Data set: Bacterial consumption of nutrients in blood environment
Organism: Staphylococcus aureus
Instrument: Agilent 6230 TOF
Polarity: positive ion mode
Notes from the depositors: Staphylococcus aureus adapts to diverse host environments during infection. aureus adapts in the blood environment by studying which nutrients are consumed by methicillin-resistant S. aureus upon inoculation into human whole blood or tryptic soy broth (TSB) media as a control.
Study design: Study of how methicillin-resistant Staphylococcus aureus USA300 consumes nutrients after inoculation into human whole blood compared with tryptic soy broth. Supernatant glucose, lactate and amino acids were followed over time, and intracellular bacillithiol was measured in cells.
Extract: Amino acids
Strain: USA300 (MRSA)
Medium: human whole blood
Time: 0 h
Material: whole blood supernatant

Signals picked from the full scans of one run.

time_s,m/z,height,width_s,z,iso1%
299,824.556,8.6e3,23,-,-
299,398.328,8.6e3,6,-,-
300,246.242,1.8e4,40,-,-
300,458.365,1.1e4,17,-,-
300,309.139,9.4e3,15,-,-
301,221.097,4.4e4,13,-,-
301,843.425,1.4e4,31,-,-
301,473.329,9.1e3,6,-,-
301,222.108,8.2e3,9,-,-
302,230.250,9.5e3,5,-,-
302,370.298,8.6e3,6,-,-
302,196.129,7.7e3,14,-,-
303,179.102,4.5e4,23,-,-
303,311.130,2.5e4,8,-,-
303,302.307,2.0e4,11,-,-
303,218.156,1.3e4,17,-,-
303,834.600,1.3e4,72,-,-
303,311.203,1.2e4,15,-,-
303,453.314,1.2e4,7,-,-
303,1085.471,9.9e3,303,-,-
303,136.128,7.7e3,8,-,-
304,350.129,2.5e4,15,-,-
304,532.237,1.3e4,11,-,-
304,766.566,1.3e4,13,-,-
304,215.138,9.4e3,5,-,-
304,578.381,9.3e3,15,-,-
304,135.113,9.1e3,12,-,-
304,466.342,9.0e3,36,-,-
304,251.145,8.9e3,7,-,-
304,366.115,8.6e3,7,-,-
304,564.344,7.9e3,14,-,-
305,431.175,4.8e4,9,1,30
305,226.145,4.0e4,12,1,23
305,768.587,3.5e4,51,1,50
305,624.378,3.2e4,7,1,44
305,732.555,3.2e4,52,1,49
305,650.441,3.1e4,9,1,45
305,172.119,2.9e4,35,-,-
305,88.039,2.9e4,10,-,-
305,297.064,2.5e4,19,-,-
305,367.155,2.1e4,11,-,-
305,719.507,1.9e4,8,-,-
305,770.600,1.8e4,18,-,-
305,772.591,1.7e4,18,1,50
305,272.254,1.6e4,9,-,-
305,355.011,1.6e4,9,-,-
305,116.048,1.6e4,9,-,-
305,318.182,1.5e4,12,-,-
305,663.442,1.3e4,6,-,-
305,219.041,1.3e4,11,-,-
305,286.270,1.2e4,7,-,-
305,131.050,1.1e4,12,-,-
305,829.539,1.1e4,11,-,-
305,107.049,1.1e4,30,-,-
305,244.062,1.1e4,6,-,-
305,495.320,7.8e3,5,-,-
306,328.285,3.4e4,21,-,-
306,202.146,2.9e4,11,-,-
306,212.131,2.6e4,10,-,-
306,178.010,2.6e4,12,-,-
306,333.032,2.0e4,10,-,-
306,237.109,1.8e4,8,-,-
306,370.182,1.8e4,5,-,-
306,706.540,1.6e4,14,-,-
306,742.574,1.6e4,22,-,-
306,549.424,1.4e4,10,-,-
306,551.397,1.2e4,7,-,-
306,103.056,1.1e4,8,-,-
306,632.201,1.1e4,6,-,-
306,763.574,8.3e3,7,-,-
306,556.360,8.1e3,7,-,-
306,356.134,7.7e3,11,-,-
307,227.082,3.2e4,11,-,-
307,727.575,2.7e4,13,1,57
307,74.023,2.5e4,11,-,-
307,744.585,2.2e4,17,1,66
307,344.145,1.7e4,14,-,-
307,746.571,1.5e4,55,1,44
307,394.246,1.3e4,7,-,-
307,332.200,1.2e4,9,-,-
307,441.290,1.2e4,8,-,-
307,204.139,9.1e3,7,-,-
307,549.083,8.7e3,8,-,-
307,392.238,7.8e3,6,-,-
308,435.255,2.8e4,6,1,46
308,347.166,2.1e4,8,-,-
308,193.089,1.7e4,7,-,-
308,696.485,1.2e4,6,-,-
308,418.373,1.0e4,10,-,-
308,836.599,8.7e3,12,-,-
308,119.016,8.7e3,8,-,-
308,538.540,8.7e3,16,-,-
308,228.114,7.9e3,4,-,-
309,312.117,4.6e4,12,-,-
309,165.057,3.7e4,10,-,-
309,262.176,2.9e4,16,-,-
309,498.247,2.0e4,21,1,44
309,310.121,1.9e4,11,-,-
309,464.387,1.9e4,5,-,-
309,210.113,1.6e4,35,-,-
309,664.459,1.5e4,22,-,-
309,520.332,1.0e4,14,-,-
309,608.364,9.3e3,6,-,-
309,202.216,9.2e3,7,-,-
309,369.029,9.1e3,4,-,-
309,483.267,8.9e3,23,-,-
309,717.560,8.5e3,8,-,-
309,508.255,7.8e3,6,-,-
310,136.072,3.7e4,8,-,-
310,352.157,3.4e4,4,-,-
310,136.044,3.2e4,6,-,-
310,363.161,3.0e4,7,-,-
310,636.423,1.9e4,27,-,-
310,347.050,1.5e4,6,-,-
310,480.243,1.1e4,11,-,-
310,214.055,1.0e4,7,-,-
310,706.261,1.0e4,8,-,-
310,522.376,9.2e3,4,-,-
310,220.041,7.9e3,5,-,-
311,590.403,3.7e4,17,-,-
311,493.284,3.5e4,9,1,31
311,374.139,2.1e4,6,-,-
311,314.230,2.1e4,6,-,-
311,306.193,1.9e4,11,-,-
311,795.565,1.7e4,5,-,-
311,304.162,1.4e4,13,-,-
311,374.228,8.2e3,8,-,-
311,362.209,7.9e3,7,-,-
312,61.012,2.1e4,7,-,-
312,515.443,1.6e4,13,-,-
312,716.396,1.3e4,11,-,-
312,285.107,8.7e3,6,-,-
312,822.407,8.2e3,5,-,-
312,745.344,7.7e3,12,-,-
313,170.044,4.6e4,6,-,-
313,536.275,4.1e4,4,1,31
313,192.026,3.5e4,8,-,-
313,361.063,3.4e4,6,-,-
313,56.050,3.3e4,10,-,-
313,505.304,3.3e4,20,-,-
313,186.019,3.3e4,5,-,-
313,282.129,2.5e4,11,-,-
313,725.556,2.5e4,8,-,-
313,527.164,2.4e4,8,-,-
313,527.283,1.9e4,7,-,-
313,233.054,1.3e4,5,-,-
313,214.156,1.3e4,9,-,-
313,466.238,1.3e4,4,-,-
313,598.322,1.2e4,25,-,-
313,806.407,1.1e4,13,-,-
313,715.576,9.6e3,6,-,-
314,265.156,3.5e4,23,1,23
314,689.558,3.4e4,7,1,48
314,281.152,3.2e4,12,-,-
314,283.133,2.7e4,11,-,-
314,673.527,2.7e4,6,-,-
314,529.250,2.2e4,8,-,-
314,276.148,1.9e4,12,-,-
314,69.068,1.6e4,26,-,-
314,591.391,1.6e4,10,-,-
314,197.133,1.5e4,7,-,-
314,1118.469,1.2e4,6,-,-
314,267.162,1.1e4,6,-,-
314,687.543,9.1e3,5,-,-
315,262.164,3.0e4,4,-,-
315,689.215,2.9e4,7,-,-
315,751.375,2.7e4,6,-,-
315,577.237,2.0e4,8,-,-
315,311.200,1.6e4,5,-,-
315,273.198,1.5e4,14,-,-
315,322.191,1.4e4,119,-,-
316,475.241,4.8e4,4,-,-
316,411.261,4.5e4,7,-,-
316,179.108,4.5e4,7,-,-
316,497.213,4.3e4,9,-,-
316,270.182,2.7e4,5,-,-
316,269.116,2.6e4,6,-,-
316,221.101,2.5e4,5,-,-
316,312.211,2.3e4,6,-,-
316,202.122,2.2e4,4,-,-
316,346.215,1.8e4,8,-,-
316,593.337,1.8e4,7,-,-
316,278.210,1.6e4,11,-,-
316,747.347,1.5e4,5,-,-
316,555.262,1.5e4,7,-,-
316,465.245,1.5e4,24,-,-
316,544.334,1.4e4,5,-,-
316,476.264,1.4e4,8,-,-
316,394.237,1.4e4,8,-,-
316,507.263,1.3e4,8,-,-
317,55.053,4.0e4,7,-,-
317,302.193,3.9e4,4,-,-
317,287.203,3.5e4,7,-,-
317,205.120,3.3e4,5,-,-
317,562.302,3.2e4,8,-,-
317,129.067,3.2e4,6,-,-
317,671.400,3.0e4,4,-,-
317,145.097,3.0e4,6,-,-
317,57.058,2.3e4,7,-,-
317,277.116,1.9e4,10,-,-
